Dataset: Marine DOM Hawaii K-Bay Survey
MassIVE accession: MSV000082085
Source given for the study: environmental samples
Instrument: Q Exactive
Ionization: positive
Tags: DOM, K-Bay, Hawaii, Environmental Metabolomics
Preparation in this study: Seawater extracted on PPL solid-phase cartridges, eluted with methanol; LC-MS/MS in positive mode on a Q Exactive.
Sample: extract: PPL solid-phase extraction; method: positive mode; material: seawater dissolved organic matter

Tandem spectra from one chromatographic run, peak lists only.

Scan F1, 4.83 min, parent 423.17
mz,intensity
89.0600,18
95.0491,18
119.0856,17
201.0910,17
239.1073,18
253.1234,19
285.1119,19
299.1274,20
313.1431,19
341.1381,25
343.1546,23
359.1492,24
361.1652,18
371.1508,22
377.1597,18
387.1449,17
389.1163,19
389.1641,31
405.1548,35
406.1473,30
407.1247,21
423.1659,100

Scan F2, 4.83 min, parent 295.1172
mz,intensity
103.0753,51
119.0854,28
124.0757,21
133.1013,23
145.1010,21
159.1169,21
161.0962,44
175.0760,20
175.1114,22
189.0912,36
189.1270,20
203.1067,35
204.1008,24
217.0863,24
231.1018,26
249.1111,31
250.1423,21
277.1050,37
277.1403,22
278.1034,36
278.1392,42
295.1152,100

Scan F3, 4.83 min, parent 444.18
mz,intensity
87.0442,100
89.0597,69
95.0491,52
121.0647,36
133.0858,42
157.1013,37
163.1331,51
173.0960,40
257.1166,37
271.1319,42
285.1118,40
303.1205,43
317.1380,52
331.1166,50
345.1326,66
349.1275,50
359.1114,37
363.1067,37
363.1451,77
381.1562,46
391.1352,97
409.1475,99

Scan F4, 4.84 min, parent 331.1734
mz,intensity
100.0757,1
109.0647,1
161.0963,1
163.0756,1
171.0992,2
177.0910,1
185.1148,22
186.1181,3
191.1061,1
205.1228,1
235.0966,1
251.1265,1
255.1221,1
265.1083,1
279.1224,1
297.0964,1
297.1327,1
315.1420,1
331.1724,100

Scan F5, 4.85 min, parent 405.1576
mz,intensity
81.0701,12
83.0494,10
95.0492,15
107.0855,14
109.0648,16
111.0440,11
119.0855,12
125.0594,10
135.0802,10
149.0600,10
185.1150,14
189.0912,10
201.0910,10
216.1750,10
293.1027,10
313.1419,12
325.1318,11
341.1387,14
359.1508,11
387.1459,12
388.1348,16
405.1551,100

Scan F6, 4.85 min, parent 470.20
mz,intensity
83.0494,52
95.0491,66
107.0855,53
109.0650,57
123.0804,52
161.0965,56
189.0913,52
231.1014,54
287.1285,52
343.1549,67
357.1337,63
371.1492,73
375.1445,55
389.1223,61
389.1646,100
399.1441,55
407.1724,63
417.1565,81
435.1223,68
435.1711,90
447.3482,87
453.1838,73

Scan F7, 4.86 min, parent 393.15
mz,intensity
171.1157,12
199.1117,11
211.1125,13
227.1075,12
231.1033,13
241.1221,15
243.1016,12
269.1168,12
283.1323,13
301.1432,14
313.1427,15
315.1235,13
329.1393,25
331.1548,12
347.1500,17
357.1341,16
358.1308,12
359.1491,18
375.1460,31
376.1385,21
377.1633,17
393.1547,100

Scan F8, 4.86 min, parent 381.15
mz,intensity
145.1010,19
211.1117,20
215.1074,20
229.1220,25
243.1009,19
243.1370,20
257.1174,29
271.1329,26
273.1480,20
299.1274,22
301.1426,28
303.1227,26
317.1381,35
319.1542,20
345.1332,27
347.1124,25
347.1501,36
363.1447,35
364.1406,28
365.1248,20
365.1609,30
381.1526,100

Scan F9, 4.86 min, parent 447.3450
mz,intensity
81.0700,65
83.0493,65
99.0442,69
105.0702,81
109.0649,83
123.0805,68
125.0601,67
133.1011,69
135.0806,65
137.0595,66
139.0756,68
140.0684,96
151.0754,64
155.0702,91
161.0965,68
167.0705,77
179.0702,100
213.0909,71
227.1066,75
367.1393,68
381.1163,70
447.3472,85

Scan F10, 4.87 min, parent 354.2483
mz,intensity
119.0854,35
157.1014,39
163.1331,63
189.0911,41
203.1064,50
217.0866,37
217.1220,35
229.1221,39
231.1016,60
245.1174,58
259.0959,41
273.1123,50
273.1460,39
277.1069,49
291.1223,78
301.1064,35
301.1425,37
309.1321,46
319.1179,80
319.1542,55
337.1284,100
337.1649,41

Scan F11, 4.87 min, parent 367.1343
mz,intensity
157.1018,23
159.0807,23
173.0963,25
201.0918,27
215.1071,31
229.1224,29
257.1166,26
275.1271,24
287.1269,28
303.1224,34
303.1584,25
305.1373,31
318.0977,24
321.1327,25
331.1170,30
333.1328,45
336.1077,39
349.1283,36
350.1240,25
350.1632,32
351.1439,44
367.1367,100

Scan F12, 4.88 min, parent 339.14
mz,intensity
89.0598,28
99.0440,55
119.0856,30
159.1171,27
173.0960,29
177.0908,28
215.1066,38
233.1167,27
243.1017,27
257.1173,30
261.1121,34
262.1093,31
275.1276,43
293.1377,28
294.1345,28
303.1221,35
305.1374,31
308.1124,38
321.1331,52
322.1294,62
323.1494,29
339.1426,100

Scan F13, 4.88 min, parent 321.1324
mz,intensity
95.0491,17
119.0857,17
145.1012,21
157.1013,24
159.1169,17
161.0961,19
171.1166,17
173.0960,22
185.1323,18
187.1114,17
201.0915,20
215.1066,23
219.0905,16
229.1207,19
243.0995,21
257.1178,26
275.1281,35
303.1236,31
303.1599,21
304.1193,29
304.1563,24
321.1331,100

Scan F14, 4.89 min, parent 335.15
mz,intensity
107.0854,14
123.0803,15
143.0853,14
145.1011,16
157.1013,20
171.1166,16
174.1125,15
187.0759,14
189.0908,14
199.1120,15
215.1065,18
229.1222,21
243.1380,21
271.1327,21
287.1387,19
289.1436,23
290.1412,15
299.1275,16
303.1323,14
317.1399,20
318.1358,23
335.1491,100

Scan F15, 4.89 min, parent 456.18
mz,intensity
83.0493,36
95.0493,40
109.0647,34
121.0648,36
137.0596,34
173.0962,32
211.1120,30
227.1067,35
241.1220,34
297.1112,34
315.1221,39
329.1388,38
333.1336,36
343.1178,46
357.1334,54
361.1284,46
375.1429,74
393.1558,48
403.1349,58
421.1461,100
439.1575,50
447.3472,62

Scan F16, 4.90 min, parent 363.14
mz,intensity
95.0494,12
109.0648,12
119.0859,14
143.0860,14
145.1014,12
157.1012,15
163.0753,13
201.0905,12
211.1124,14
229.1200,14
253.1236,13
271.1334,15
287.1395,24
299.1274,23
299.1629,12
317.1391,18
318.1353,16
345.1342,26
345.1726,16
346.1271,20
346.1696,22
363.1432,100

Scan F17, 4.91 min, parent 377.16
mz,intensity
83.0493,12
95.0492,13
109.0647,13
119.0854,15
121.0648,12
139.0753,11
157.1011,13
161.0965,13
195.1165,12
201.0910,11
211.1117,13
225.1276,15
271.1326,11
313.1426,22
314.1395,12
331.1176,13
331.1548,20
332.1513,14
341.1375,17
359.1513,27
360.1471,22
377.1597,100

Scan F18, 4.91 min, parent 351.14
mz,intensity
157.1013,12
159.1169,14
171.1169,15
187.1119,13
189.0909,13
199.1113,14
213.1282,12
227.1080,14
241.1232,16
245.1171,14
259.1312,13
287.1281,23
292.1170,13
305.1382,22
306.1357,15
315.1222,18
320.1127,15
333.1345,26
334.1310,22
334.1676,17
335.1491,17
351.1429,100

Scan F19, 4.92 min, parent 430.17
mz,intensity
89.0597,38
95.0493,37
109.0645,39
123.0806,35
133.0858,36
135.0799,41
137.0603,35
175.0752,36
229.1221,41
289.1429,36
303.1222,44
331.1169,46
331.1545,37
349.1286,81
349.1659,39
363.1053,36
367.1349,58
377.1184,47
377.1624,57
381.1153,36
395.1275,100
395.1796,57

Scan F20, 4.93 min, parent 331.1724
mz,intensity
185.1149,26
186.1183,3
297.1327,1
331.1723,100

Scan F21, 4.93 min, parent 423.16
mz,intensity
89.0599,23
95.0493,15
133.0859,15
173.0957,15
225.1275,16
239.1076,14
241.1219,14
271.1322,15
299.1272,20
313.1431,17
343.1546,26
359.1484,16
361.1670,22
377.1633,15
387.1431,18
389.1153,17
389.1638,32
405.1575,24
406.1497,18
407.1338,14
407.1801,18
423.1644,100

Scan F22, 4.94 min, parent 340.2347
mz,intensity
99.0441,75
133.1011,41
173.0961,42
175.0759,40
177.0913,43
189.0912,54
203.1068,51
217.0864,58
217.1221,58
231.1013,47
231.1376,42
249.1107,40
259.1327,59
277.1072,63
277.1432,60
287.1275,44
305.1010,61
305.1374,100
308.1121,42
322.1302,45
323.1120,65
323.1490,85

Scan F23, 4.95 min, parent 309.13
mz,intensity
89.0600,21
107.0704,22
119.0857,20
145.1011,18
159.1168,19
161.0959,18
163.1330,29
189.0913,22
203.1063,33
217.1222,23
231.1018,19
245.1168,23
246.1120,41
263.1277,20
264.1236,26
275.1285,21
278.1384,27
291.1234,34
292.1190,31
292.1550,24
293.1391,19
309.1322,100

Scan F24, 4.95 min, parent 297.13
mz,intensity
107.0856,37
119.0855,48
133.1014,35
135.0803,34
145.1011,40
163.0757,33
173.0960,48
177.0911,43
191.1063,52
201.0909,40
205.0852,40
205.1221,45
219.1017,61
233.1170,51
235.1330,36
251.1256,35
261.1117,39
263.1278,56
279.1222,54
280.1204,38
281.1360,35
297.1336,100

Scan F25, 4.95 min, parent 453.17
mz,intensity
83.0493,19
109.0647,19
119.0854,20
269.1176,20
299.1270,18
313.1431,17
327.1209,25
329.1390,18
355.1546,24
373.1227,22
373.1674,28
375.1442,18
389.1612,22
391.1814,20
401.1630,19
417.1546,17
419.1321,27
419.1816,29
436.1619,19
437.1833,20
447.3488,22
453.1731,100

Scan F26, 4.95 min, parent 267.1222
mz,intensity
91.0543,25
119.0856,36
123.0805,24
133.1010,30
135.0804,30
142.0972,30
145.1016,25
159.1170,27
161.0965,45
175.1116,35
189.0907,32
203.1067,32
207.1017,30
208.0969,34
221.1173,44
222.1125,37
236.0929,28
249.1108,35
249.1482,23
250.1073,32
250.1435,34
267.1208,100

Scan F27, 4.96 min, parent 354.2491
mz,intensity
145.1012,37
161.0961,36
163.1331,100
203.1065,50
215.1069,37
217.0863,37
217.1217,37
231.1015,50
245.1175,52
259.0966,41
263.1281,38
273.1119,53
273.1480,48
277.1075,42
291.1224,90
301.1426,42
309.1335,46
319.1175,73
319.1541,67
336.1467,41
337.1283,87
337.1649,59

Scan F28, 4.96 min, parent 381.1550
mz,intensity
89.0598,52
133.0856,19
187.1117,19
215.1066,22
229.1226,23
257.1172,23
271.1330,21
299.1276,20
301.1432,34
303.1228,21
317.1384,35
319.1542,29
329.1383,21
335.1504,20
345.1332,21
347.1125,21
347.1494,39
363.1429,24
364.1390,25
365.1197,20
365.1612,35
381.1532,100

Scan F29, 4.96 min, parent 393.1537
mz,intensity
89.0598,25
95.0491,10
119.0858,10
133.0861,17
173.0959,10
227.1077,10
241.1223,11
269.1165,13
283.1330,13
287.1272,11
301.1430,10
315.1219,10
329.1385,17
331.1534,14
347.1489,15
357.1331,14
359.1508,17
375.1432,20
376.1360,15
376.1838,13
377.1640,14
393.1529,100

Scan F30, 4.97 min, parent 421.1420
mz,intensity
89.0598,9
93.0699,9
95.0492,12
99.0441,9
105.0698,8
109.0648,10
121.0646,8
157.1011,9
173.0960,8
253.1217,8
283.1324,11
341.1371,8
357.1328,10
359.1470,10
375.1409,10
387.1431,10
403.1334,14
403.1876,10
404.1349,10
404.1770,12
405.1533,9
421.1470,100

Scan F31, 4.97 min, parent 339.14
mz,intensity
99.0441,39
125.0599,21
143.0706,18
145.1013,18
187.1115,20
215.1069,28
233.1165,19
247.1321,18
257.1175,22
275.1282,30
276.1266,19
277.1435,20
293.1381,23
294.1343,19
303.1221,21
305.1017,18
305.1376,27
308.1132,23
321.1344,29
322.1298,34
323.1492,29
339.1426,100

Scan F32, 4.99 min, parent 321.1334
mz,intensity
119.0857,17
145.1015,20
157.1012,16
159.0801,16
159.1171,16
171.1165,19
173.0962,22
187.1120,14
201.0906,18
215.1070,29
229.1223,24
257.1163,17
275.1287,28
276.1292,16
276.1602,14
290.1018,15
290.1390,18
303.1243,24
303.1544,22
304.1190,24
304.1555,30
321.1324,100

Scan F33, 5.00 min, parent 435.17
mz,intensity
95.0495,16
99.0441,10
109.0648,16
119.0856,10
135.0804,10
149.0963,13
165.0911,14
173.0962,10
177.0910,11
241.1228,10
311.1267,14
325.1435,10
355.1531,12
371.1502,13
373.1660,12
399.1457,13
401.1642,17
403.1417,10
417.1551,19
418.1466,18
419.1742,10
435.1656,100

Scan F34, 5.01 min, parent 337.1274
mz,intensity
145.1014,15
157.1011,17
159.1166,12
171.1167,15
173.0963,15
185.0960,14
187.1115,15
189.0912,12
203.1063,16
231.0998,14
245.1158,17
273.1134,15
273.1476,18
291.1226,17
301.1429,14
315.1163,33
319.1181,23
319.1552,20
320.1146,13
320.1507,27
321.1335,17
337.1257,100

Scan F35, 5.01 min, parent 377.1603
mz,intensity
86.0966,17
105.0700,11
107.0857,11
119.0857,11
123.0804,15
157.1011,12
171.1168,11
185.1652,21
229.1224,11
257.1180,11
271.1332,14
313.1438,20
331.1552,17
332.1509,13
337.1271,11
341.1393,13
345.1441,18
346.1318,11
359.1100,11
359.1502,22
360.1453,22
377.1594,100

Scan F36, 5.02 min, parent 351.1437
mz,intensity
119.0856,15
157.1015,18
159.0800,16
173.0963,15
185.0960,15
199.1118,14
227.1070,19
243.1378,15
245.1174,15
259.1320,16
273.1123,17
287.1279,27
288.1261,15
289.1433,14
305.1382,20
306.1351,15
320.1138,15
333.1337,33
334.1302,24
334.1673,19
335.1492,16
351.1429,100

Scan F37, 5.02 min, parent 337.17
mz,intensity
157.1012,43
171.1162,41
173.0960,39
185.0959,37
187.1116,39
189.0912,39
199.1116,37
203.1065,42
213.0914,37
229.1237,37
231.1013,41
245.1179,37
273.1120,49
273.1479,49
291.1227,47
301.1432,37
315.1165,100
319.1183,44
319.1504,49
320.1153,38
320.1507,65
321.1335,55

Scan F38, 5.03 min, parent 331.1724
mz,intensity
185.1149,41
186.1182,5
331.1725,100

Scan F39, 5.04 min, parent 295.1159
mz,intensity
99.0439,18
109.0648,18
119.0855,20
133.1013,21
145.1013,20
157.1016,19
159.1170,20
161.0957,22
163.1331,27
173.0962,21
175.0759,19
189.0909,29
203.1066,30
231.1018,24
236.1278,19
249.1113,19
250.1442,19
264.1232,20
277.1463,21
278.1390,26
279.1227,26
295.1155,100

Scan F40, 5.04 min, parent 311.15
mz,intensity
93.0699,26
119.0856,28
145.1012,28
159.1167,28
177.0913,32
187.1118,27
189.0919,26
191.1068,25
203.1067,27
205.1226,26
219.1019,27
233.1168,29
247.1324,28
249.1111,30
275.1278,34
277.1066,37
277.1428,29
293.1378,37
294.1354,36
295.1172,42
295.1536,29
311.1462,100

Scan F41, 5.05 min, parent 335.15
mz,intensity
83.0494,15
105.0696,14
145.1008,16
147.0806,15
151.0756,17
156.0659,15
169.1013,17
171.1169,15
173.0960,19
187.1123,15
211.1125,17
215.1074,19
229.1222,21
243.1386,17
257.1168,16
271.1322,29
287.1384,39
289.1438,23
290.1410,17
317.1398,27
318.1350,26
335.1483,100

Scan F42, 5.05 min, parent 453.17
mz,intensity
83.0495,14
109.0644,14
111.0441,13
135.0806,13
201.0911,13
257.1180,12
283.1335,16
327.1597,13
355.1544,19
371.1484,14
373.1238,17
373.1676,20
389.1598,13
391.1757,13
401.1632,21
419.1318,20
419.1777,21
421.1525,17
435.1635,13
436.1632,13
447.3474,18
453.1732,100

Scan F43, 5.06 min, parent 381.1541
mz,intensity
145.1011,21
171.1171,23
201.0914,20
215.1070,21
229.1225,28
241.1229,20
243.1376,22
257.1172,25
271.1326,22
299.1280,23
301.1432,29
317.1383,37
319.1547,25
329.1383,24
335.1491,20
345.1335,25
347.1492,51
363.1443,30
364.1387,30
365.1186,19
365.1614,37
381.1530,100

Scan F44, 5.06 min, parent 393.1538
mz,intensity
89.0599,25
119.0855,11
133.0859,12
227.1071,14
229.1220,11
241.1225,14
269.1173,15
283.1326,13
287.1273,12
301.1438,12
311.1276,12
329.1388,19
330.1371,11
331.1537,13
347.1501,16
357.1338,11
359.1494,16
375.1450,21
376.1369,18
376.1842,11
377.1622,16
393.1526,100

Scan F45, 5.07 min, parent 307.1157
mz,intensity
107.0856,10
109.0648,9
157.1009,12
159.0808,9
159.1173,9
173.0960,11
187.1115,13
191.1065,9
201.0907,12
201.1269,10
215.1070,12
229.1213,11
243.1004,12
261.1095,11
261.1472,10
262.1074,11
262.1401,12
289.1085,9
289.1448,12
290.1024,12
290.1391,21
307.1152,100

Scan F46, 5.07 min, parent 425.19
mz,intensity
159.0805,25
173.0959,27
227.1073,31
241.1228,28
271.1325,28
285.1119,28
299.1267,30
303.1216,26
317.1381,33
327.1278,25
327.1558,27
345.1329,46
345.1703,35
361.1664,27
363.1431,46
373.1268,43
373.1693,35
391.1344,69
391.1770,32
407.1791,32
409.1444,52
425.1838,100

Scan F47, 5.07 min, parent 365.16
mz,intensity
166.1225,18
171.1165,17
173.0964,17
199.1118,18
213.0930,16
213.1277,18
215.1071,18
241.1223,20
259.1338,16
283.1334,18
285.1496,17
287.1292,20
301.1444,28
319.1557,19
329.1398,23
343.1120,45
347.1140,16
347.1522,31
348.1467,32
349.1275,16
349.1653,18
365.1606,100

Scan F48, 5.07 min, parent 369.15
mz,intensity
161.0961,27
163.1328,47
203.1064,29
217.1229,29
229.1220,33
231.1015,31
245.1171,33
273.1122,28
287.1276,34
289.1430,51
291.1226,28
305.1377,43
307.1169,27
307.1532,34
317.1380,45
333.1325,43
335.1116,54
335.1489,72
351.1446,28
353.1224,31
353.1604,50
369.1518,100

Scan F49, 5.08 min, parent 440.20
mz,intensity
83.0494,32
95.0493,33
97.0649,33
109.0649,32
173.0964,32
189.0902,39
215.1072,32
239.1077,31
257.1174,32
299.1275,55
313.1421,34
317.1385,43
327.1218,42
331.1548,40
341.1383,54
345.1336,44
359.1494,81
363.1431,39
377.1635,54
387.1428,57
405.1544,100
423.1682,81

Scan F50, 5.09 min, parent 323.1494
mz,intensity
159.0804,15
159.1171,17
161.0961,16
171.1171,22
173.0964,21
175.1116,17
189.0907,19
199.1117,20
203.1064,20
213.1274,15
217.1221,21
231.1015,19
231.1376,19
259.1330,26
277.1427,15
287.1277,17
292.1178,20
305.1382,29
306.1344,25
307.1172,16
307.1483,16
323.1481,100

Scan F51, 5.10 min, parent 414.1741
mz,intensity
89.0598,64
95.0492,42
109.0649,43
231.1020,40
241.1228,37
273.1125,39
287.1268,47
301.1067,48
305.1012,34
305.1373,37
315.1219,41
319.1173,56
333.1328,82
333.1703,42
337.1277,39
351.1436,64
361.1274,63
361.1686,45
365.1214,40
379.1366,100
379.1819,52
397.1467,69

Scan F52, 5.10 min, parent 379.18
mz,intensity
157.1011,20
189.0910,18
199.1122,18
201.0911,18
227.1074,19
241.1224,19
255.1372,19
269.1177,20
271.1328,22
273.1142,20
287.1273,24
315.1222,25
315.1588,23
317.1385,24
333.1332,21
343.1541,25
345.1332,21
361.1264,29
361.1672,36
362.1630,33
363.1448,36
379.1758,100

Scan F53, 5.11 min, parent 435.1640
mz,intensity
89.0597,9
95.0492,15
99.0439,9
107.0853,8
109.0649,14
111.0440,11
137.0594,9
159.0802,9
165.0910,9
173.0956,9
185.0961,10
230.1371,10
269.1178,9
329.1369,9
364.1939,8
371.1491,12
399.1420,10
401.1613,9
417.1544,13
418.1532,10
419.1720,11
435.1630,100

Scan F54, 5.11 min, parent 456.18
mz,intensity
99.0440,40
107.0855,39
109.0650,55
119.0856,42
125.0598,36
157.1015,36
159.0805,38
257.1168,38
283.1321,38
315.1222,37
343.1190,42
347.1495,38
357.1319,53
361.1277,39
375.1447,81
393.1555,62
403.1308,59
403.1859,42
421.1451,100
422.1471,41
439.1581,48
447.3463,67

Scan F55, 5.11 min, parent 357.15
mz,intensity
86.0965,48
100.0756,58
119.0854,36
135.0804,35
161.0964,37
163.0756,45
189.0911,37
217.0863,36
219.1013,36
231.1373,40
233.1174,46
249.1121,41
263.0896,41
277.1068,48
277.1400,58
295.1173,48
305.1375,66
323.1118,79
323.1483,100
341.1227,45
341.1576,41
357.1507,59

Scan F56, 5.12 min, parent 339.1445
mz,intensity
89.0598,23
99.0440,45
111.0440,20
125.0598,21
161.0961,20
163.1327,23
173.0962,24
215.1072,22
229.1228,21
233.1167,22
259.1327,22
261.1118,20
275.1272,33
277.1430,21
293.1378,20
303.1221,21
305.1376,28
308.1122,22
321.1331,31
322.1301,26
323.1487,31
339.1418,100

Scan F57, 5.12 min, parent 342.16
mz,intensity
109.0648,36
119.0856,37
141.0660,39
161.0964,39
173.0959,45
177.0910,37
191.1065,41
201.0911,53
205.0854,39
215.1070,40
219.1013,61
233.1168,57
247.0963,66
261.1119,78
265.1058,45
279.1228,86
289.1116,38
289.1433,37
293.1012,41
307.1169,100
307.1538,41
325.1282,78

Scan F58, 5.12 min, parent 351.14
mz,intensity
145.1013,14
171.1167,16
173.0961,17
187.1119,14
199.1118,15
227.1071,17
241.1234,14
243.1385,14
245.1171,16
259.1331,18
273.1125,14
287.1284,26
289.1430,17
305.1378,18
315.1218,17
315.1590,15
317.1385,19
333.1338,28
334.1305,24
334.1668,16
335.1484,22
351.1427,100

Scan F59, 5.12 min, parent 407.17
mz,intensity
83.0493,12
93.0700,12
95.0492,17
109.0650,12
145.1011,13
157.1015,12
173.0964,13
243.1378,13
269.1164,12
283.1321,15
325.1436,16
327.1580,13
329.1385,14
343.1538,17
345.1333,13
362.1617,12
373.1212,14
373.1699,15
389.1629,24
390.1566,22
391.1345,16
407.1695,100

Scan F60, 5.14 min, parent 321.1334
mz,intensity
93.0698,12
109.0648,12
119.0856,14
145.1012,16
157.1011,15
159.1168,15
161.0960,15
173.0957,18
187.1116,14
201.0907,16
201.1278,12
215.1073,16
229.1227,15
243.1004,13
257.1173,20
257.1526,14
275.1278,19
303.1245,19
303.1616,13
304.1197,17
304.1554,19
321.1319,100
